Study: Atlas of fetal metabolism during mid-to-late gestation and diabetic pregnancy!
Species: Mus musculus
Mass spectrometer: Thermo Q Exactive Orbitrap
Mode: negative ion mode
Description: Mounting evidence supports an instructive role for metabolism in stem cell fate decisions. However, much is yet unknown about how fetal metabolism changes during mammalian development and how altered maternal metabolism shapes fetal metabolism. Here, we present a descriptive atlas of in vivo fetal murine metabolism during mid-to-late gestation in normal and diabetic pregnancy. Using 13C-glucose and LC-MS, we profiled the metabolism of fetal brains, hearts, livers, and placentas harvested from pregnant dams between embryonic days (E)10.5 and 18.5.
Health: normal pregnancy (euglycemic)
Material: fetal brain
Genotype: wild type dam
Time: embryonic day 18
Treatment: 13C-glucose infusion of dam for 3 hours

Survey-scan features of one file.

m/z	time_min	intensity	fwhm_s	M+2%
214.9378	11.47	9.2e3	73	-
360.9687	11.53	9.1e4	25	-
168.9891	11.53	8.0e4	25	-
404.1288	11.53	3.1e4	21	-
382.9504	11.53	2.4e4	25	-
458.9459	11.53	2.0e4	59	-
622.9896	11.53	1.6e4	14	-
480.9276	11.53	1.0e4	14	-
173.0074	11.59	1.5e5	18	-
601.0067	11.59	3.7e4	21	-
237.0060	11.59	3.5e4	18	-
582.0336	11.59	3.2e4	21	-
585.0437	11.59	2.2e4	17	-
174.9161	11.59	1.6e4	107	-
289.0084	11.59	1.5e4	14	-
497.0629	11.65	1.9e4	14	-
187.1186	11.65	1.3e4	21	-
136.9896	11.65	8.5e3	35	-
543.9482	11.70	1.5e5	32	16
159.1121	11.70	7.4e4	28	-
271.4714	11.70	6.0e4	32	-
199.1045	11.70	1.6e4	25	-
559.9269	11.70	1.1e4	21	-
99.0067	11.70	1.1e4	52	-
521.9802	11.76	2.0e5	35	-
565.9294	11.76	2.6e4	28	-
235.9520	11.76	2.5e4	80	-
279.0713	11.76	2.3e4	24	-
184.9518	11.76	2.0e4	107	-
217.1027	11.76	1.2e4	17	-
243.0948	11.76	1.1e4	21	-
641.9255	11.76	9.4e3	28	-
192.9178	11.82	3.3e4	100	-
116.9121	11.82	1.7e4	35	-
236.9198	11.82	1.2e4	73	-
141.9646	11.82	1.1e4	73	-
305.9925	11.82	1.0e4	52	-
216.9330	11.82	1.0e4	46	-
216.8522	11.88	4.3e4	28	-
138.9397	11.88	3.2e4	93	-
286.0116	11.88	3.1e4	110	-
123.9447	11.88	2.7e4	35	-
144.9140	11.88	2.4e4	48	-
116.9222	11.88	1.8e4	17	-
215.0457	11.88	1.4e4	90	-
116.9302	11.88	1.4e4	48	-
165.9416	11.88	9.8e3	76	-
76.9897	11.88	9.8e3	83	-
280.8716	11.88	9.3e3	70	-
238.9472	11.88	8.5e3	21	-
156.9413	11.94	9.2e4	90	-
94.9913	11.94	8.8e4	52	-
222.9135	11.94	4.6e4	83	-
246.9284	11.94	3.8e4	63	-
99.9240	11.94	3.3e4	48	-
290.0277	11.94	3.0e4	90	-
273.8896	11.94	2.2e4	45	-
182.9465	11.94	2.1e4	32	-
328.0566	11.94	2.0e4	124	-
134.9713	11.94	1.8e4	73	-
307.9935	11.94	1.7e4	94	-
258.8903	11.94	1.6e4	80	-
167.9425	11.94	1.5e4	87	-
195.9119	11.94	1.4e4	38	-
194.8743	11.94	1.3e4	38	-
290.0153	11.94	1.3e4	56	-
282.9047	11.94	1.2e4	63	-
242.9123	11.94	1.1e4	73	-
154.9580	11.94	1.1e4	73	-
238.8873	11.94	1.1e4	49	-
272.8818	12.00	1.8e5	48	-
323.1441	12.00	1.3e5	28	-
224.9141	12.00	5.7e4	94	-
290.8924	12.00	2.9e4	45	-
345.1258	12.00	2.5e4	28	-
196.8932	12.00	2.2e4	64	-
272.0173	12.00	2.2e4	83	-
194.9504	12.00	1.8e4	59	-
194.9384	12.00	1.7e4	66	-
162.9588	12.00	1.6e4	63	-
485.1958	12.00	1.5e4	28	-
194.8949	12.00	1.4e4	38	-
240.8883	12.00	1.3e4	76	-
171.9584	12.00	1.2e4	83	-
141.9194	12.00	1.1e4	41	-
280.9033	12.00	1.0e4	28	-
188.9528	12.00	9.6e3	38	-
310.8759	12.00	9.4e3	24	-
172.9154	12.00	9.2e3	60	-
145.9481	12.00	9.0e3	17	-
152.9694	12.00	8.9e3	24	-
83.9925	12.00	8.8e3	83	-
114.9323	12.06	1.2e5	45	-
228.9303	12.06	5.7e4	73	-
204.9115	12.06	4.5e4	80	-
176.9404	12.06	4.2e4	87	-
250.9462	12.06	4.1e4	80	-
273.8816	12.06	3.8e4	41	-
156.9192	12.06	2.3e4	35	-
312.0096	12.06	2.3e4	70	-
